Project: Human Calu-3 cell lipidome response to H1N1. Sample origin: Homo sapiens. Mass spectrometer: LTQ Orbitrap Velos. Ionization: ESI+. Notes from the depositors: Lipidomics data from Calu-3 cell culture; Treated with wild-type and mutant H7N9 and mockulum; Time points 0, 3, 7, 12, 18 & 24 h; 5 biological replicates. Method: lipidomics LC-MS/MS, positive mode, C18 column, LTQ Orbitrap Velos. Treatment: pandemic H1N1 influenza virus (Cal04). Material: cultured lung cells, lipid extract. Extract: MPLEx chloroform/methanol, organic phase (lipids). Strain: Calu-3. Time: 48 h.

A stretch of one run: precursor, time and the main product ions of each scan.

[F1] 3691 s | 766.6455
Very strong (over 60%):
264.2648
Medium (5 to 25%):
252.2652	282.2751
Weak (up to 5%):
184.0706

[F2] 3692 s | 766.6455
Very strong (over 60%):
264.2010	586.5926
Strong (25 to 60%):
604.6418
Medium (5 to 25%):
588.6600	707.5597
Weak (up to 5%):
574.5671	587.5662

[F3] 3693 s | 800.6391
Very strong (over 60%):
184.0590
Medium (5 to 25%):
185.0112	488.2486	770.6547	798.9365
Weak (up to 5%):
461.2279	741.5767	777.1448

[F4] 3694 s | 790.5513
Very strong (over 60%):
605.6033
Strong (25 to 60%):
184.0253
Medium (5 to 25%):
185.1026	772.6841
Weak (up to 5%):
186.0902	747.6185

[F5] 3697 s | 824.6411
Very strong (over 60%):
184.0156
Medium (5 to 25%):
765.5518

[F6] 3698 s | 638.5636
Very strong (over 60%):
283.2590	311.2893
Medium (5 to 25%):
310.3057	371.3579	372.3611

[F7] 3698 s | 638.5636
Very strong (over 60%):
283.1987	311.2539
Strong (25 to 60%):
620.7521
Medium (5 to 25%):
582.2938

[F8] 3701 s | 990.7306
Very strong (over 60%):
426.0539	972.8442
Strong (25 to 60%):
390.1693	648.6090	932.5764	973.6467
Medium (5 to 25%):
211.1703	385.0049	389.0925	564.3849	589.3844	593.1287	624.5876	684.3333	691.3879	701.7581	704.3558	770.5635	776.6317	790.7142	796.7240	798.6716	801.0376	808.7384	810.8501	828.1365	828.8865	860.9010	876.5928	906.9065	929.9128	931.3954	941.5498	947.6616	957.5773	971.9252

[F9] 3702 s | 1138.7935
Very strong (over 60%):
1120.8844
Medium (5 to 25%):
389.1534	390.1639	532.0145	548.1652	552.1799	577.6322	607.4681	608.6250	641.8331	656.3416	693.5804	790.8416	796.7201	798.4288	814.8701	836.7346	845.4669	862.9728	938.8318	976.5237	981.0721	992.4120	1053.7478	1066.0015	1077.3959	1078.4319	1082.8215	1107.0004	1118.6432	1120.0638
Weak (up to 5%):
275.1718	498.3060	1009.7876	1079.8008

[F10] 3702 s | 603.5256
Very strong (over 60%):
95.0843	109.0997	603.5250
Strong (25 to 60%):
97.0999	121.0994	123.1151	135.1148	149.1302	265.2491
Medium (5 to 25%):
93.0686	107.0840	111.0790	111.1152	137.1305	139.1097	151.1458	163.1457	165.1614	247.2383	264.2644
Weak (up to 5%):
97.0636	99.0791	125.0942	153.1251	177.1612	191.1764	252.2647	282.2741	529.4884

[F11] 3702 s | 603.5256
Very strong (over 60%):
265.1978
Strong (25 to 60%):
321.3416	529.5957	585.6481
Medium (5 to 25%):
135.0648	163.1989	177.1030	247.2779	266.3312	303.2456	339.4013	511.5462	530.4164	547.5971
Weak (up to 5%):
139.0667

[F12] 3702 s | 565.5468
Very strong (over 60%):
282.2747	310.3056
Medium (5 to 25%):
95.0843	97.0998	109.0997	123.1151	267.2646	281.2914	299.3011	309.3216	327.3322

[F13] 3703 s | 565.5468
Very strong (over 60%):
309.2739
Strong (25 to 60%):
169.1908	183.1870	211.2367	321.3388	509.3526
Medium (5 to 25%):
127.1544	137.1801	141.1220	155.1595	197.1421	237.2650	239.1622	267.2958	271.3297	325.3416	529.1123	548.0167	558.3447
Weak (up to 5%):
244.1150	278.3173

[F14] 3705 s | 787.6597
Very strong (over 60%):
184.0759
Medium (5 to 25%):
185.0664	663.6622	728.5333	758.2382	769.7697
Weak (up to 5%):
654.1453	729.8123

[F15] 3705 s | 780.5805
Very strong (over 60%):
361.2686	389.2993
Strong (25 to 60%):
322.3419	420.3173	737.5318
Medium (5 to 25%):
91.0531	93.0686	95.0843	97.0635	105.0686	107.0842	109.0995	119.0839	120.9646	121.0994	129.0528	131.0841	133.0992	135.1148	145.9952	146.9798	147.1147	164.0059	171.1139	184.0704	203.1762	269.2219	294.3108	392.2872	597.4766	617.5759	639.5532
Weak (up to 5%):
97.0999	117.0686	145.0983

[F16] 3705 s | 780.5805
Very strong (over 60%):
420.3331	737.6122
Strong (25 to 60%):
392.3415	721.6378	762.7800
Medium (5 to 25%):
361.3099	389.2817	492.4082	597.6195	617.6821	639.6542	657.6818	736.6510	751.2018

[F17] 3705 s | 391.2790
Very strong (over 60%):
149.0211
Medium (5 to 25%):
167.0312	293.2989	391.2742

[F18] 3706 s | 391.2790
Very strong (over 60%):
293.3354
Strong (25 to 60%):
294.3297
Medium (5 to 25%):
121.0823	374.2501	382.9205

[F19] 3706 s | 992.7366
Very strong (over 60%):
933.6182
Strong (25 to 60%):
389.0323	934.6927	974.9338
Medium (5 to 25%):
328.9974	329.9969	388.0345	390.0653	426.0703	428.1716	603.6753	809.6859	810.7953	869.6599	932.8573	974.1163
Weak (up to 5%):
818.9286	932.0254	936.6667	955.1206	956.9310	969.8584

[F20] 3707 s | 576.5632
Very strong (over 60%):
264.2648
Medium (5 to 25%):
252.2651	282.2751	576.5598

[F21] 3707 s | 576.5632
Very strong (over 60%):
264.2375	558.6044
Medium (5 to 25%):
265.3241	282.3429	546.6626	559.6678
Weak (up to 5%):
247.2563	341.2330	557.4309

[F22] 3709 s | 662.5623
Very strong (over 60%):
341.3000
Medium (5 to 25%):
95.0842	105.0684	109.0992	119.0837	131.0835	144.9114	184.0701	196.0285	203.1759	269.2230	287.2336	361.2678	418.3411	565.8594
Weak (up to 5%):
96.1002	151.0156	231.2552	358.2098

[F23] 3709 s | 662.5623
Very strong (over 60%):
341.2727	645.5745
Medium (5 to 25%):
287.2207	361.3508	627.5519	644.6880
Weak (up to 5%):
269.1442

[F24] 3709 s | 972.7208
Very strong (over 60%):
264.2646
Medium (5 to 25%):
252.2650	282.2750	630.6087	632.6242
Weak (up to 5%):
618.6092	648.6193

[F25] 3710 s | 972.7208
Very strong (over 60%):
630.7157	648.6910
Strong (25 to 60%):
810.7380
Medium (5 to 25%):
618.6973	632.6781
Weak (up to 5%):
264.2351	792.8092

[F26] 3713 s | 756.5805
Very strong (over 60%):
365.3002	393.3311
Strong (25 to 60%):
337.2691	367.3155
Medium (5 to 25%):
95.0843	97.0999	109.0998	121.0995	123.1152	129.0528	135.1149	161.1303	266.2804	273.2538	294.3116	339.2845	364.2563	390.2712	392.2870	420.3174
Weak (up to 5%):
93.0687	107.0842	111.1154	133.0993	147.1148	149.1304	175.1456	322.3425

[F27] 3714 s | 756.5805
Very strong (over 60%):
364.2292	392.2660
Strong (25 to 60%):
390.2532	393.2788	420.2696	738.5890
Medium (5 to 25%):
337.3508	365.2753	367.3112	418.2773
Weak (up to 5%):
697.6819

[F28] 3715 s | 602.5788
Very strong (over 60%):
236.2336	264.2644
Medium (5 to 25%):
95.0842	109.0996	121.0994	135.1148	224.2337	252.2648	254.2436	282.2749
Weak (up to 5%):
97.0998

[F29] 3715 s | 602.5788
Very strong (over 60%):
584.6423
Strong (25 to 60%):
264.2202
Medium (5 to 25%):
236.1426	265.2822	321.3180	339.3264	529.5923	572.6726	585.6736
Weak (up to 5%):
247.2196

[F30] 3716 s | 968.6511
Very strong (over 60%):
626.8883	950.9154
Strong (25 to 60%):
631.1299	644.7640	774.8882	796.6219	845.6619	881.3738	908.8854	927.9058
Medium (5 to 25%):
380.0258	404.1949	436.2650	465.9371	472.7037	482.9023	493.4320	565.6624	660.6530	784.7739	867.1865	880.3524	889.1158	890.5598	906.4977	907.7273	910.2372	912.0808	923.0089	924.1854	924.9037	931.5931	937.5762	949.9497	951.5778	952.5819

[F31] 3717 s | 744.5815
Very strong (over 60%):
184.0680
Strong (25 to 60%):
684.6168	726.5968
Medium (5 to 25%):
450.7530	473.4302	474.4450	489.5096	504.3708	633.2667	673.2421	683.3925	697.8951
Weak (up to 5%):
205.1342	480.2573	721.1946	731.3563

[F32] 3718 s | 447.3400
Very strong (over 60%):
149.0211
Medium (5 to 25%):
349.3614

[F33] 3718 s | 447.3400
Very strong (over 60%):
267.2968	348.6891
Strong (25 to 60%):
179.1100	429.5070

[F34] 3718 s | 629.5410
Very strong (over 60%):
313.2484	629.5410
Strong (25 to 60%):
387.2844
Medium (5 to 25%):
95.0844	109.0998	121.0996	131.0837	133.0994	135.1149	145.0992	159.1146	161.1304	173.1300	175.1456	187.1453	189.1610	201.1609	203.1765	215.1762	229.1918	287.2329	295.2380	331.2585	389.2996
Weak (up to 5%):
119.0841	147.1148	199.1452	213.1605	285.2537	611.5297

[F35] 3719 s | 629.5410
Very strong (over 60%):
387.3171	389.3112	611.5961
Strong (25 to 60%):
313.2444
Medium (5 to 25%):
201.1285	215.1423	229.1303	287.2648	295.2124	341.3023	377.3413	537.5988
Weak (up to 5%):
285.2642	331.2546	343.2915	369.3371	405.3776

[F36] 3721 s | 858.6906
Very strong (over 60%):
184.0011
Strong (25 to 60%):
798.7788	799.6282
Medium (5 to 25%):
185.0021	298.0362	311.3445	464.3608	472.3987	477.1673	478.3455	492.4973	518.4791	520.4465	567.6357	576.4089	577.6748	602.6500	603.8582	673.7638	675.7859	678.8024	716.6436	771.5642	786.9800	800.8472	811.4070	812.3430	815.6462	826.7426	831.2026	840.8364	841.5267	848.9607
Weak (up to 5%):
390.1475	675.0516	820.2035

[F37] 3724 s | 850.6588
Very strong (over 60%):
183.9842	791.6294
Strong (25 to 60%):
667.5656
Medium (5 to 25%):
481.2583	493.4333	510.1960	564.5129	643.9847	727.6393	763.7429	832.4285
Weak (up to 5%):
492.4918

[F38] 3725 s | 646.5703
Very strong (over 60%):
628.5729
Strong (25 to 60%):
288.1412
Medium (5 to 25%):
203.1663	264.3172	268.1919	287.1400	341.3191	342.3716	361.4394	563.3829	603.4681	616.1367	629.5576	631.1929
Weak (up to 5%):
190.2069	295.2119	371.1564	448.9372	479.2211	611.2468

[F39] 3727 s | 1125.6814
Very strong (over 60%):
955.6089	1011.6484
Strong (25 to 60%):
899.4039	1067.7102
Medium (5 to 25%):
956.4663
Weak (up to 5%):
1007.5322

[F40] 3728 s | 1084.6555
Very strong (over 60%):
1067.5879
Strong (25 to 60%):
1011.6779	1068.2163
Medium (5 to 25%):
952.0009	980.4403	1008.7930	1023.1991
Weak (up to 5%):
641.8831	817.6128
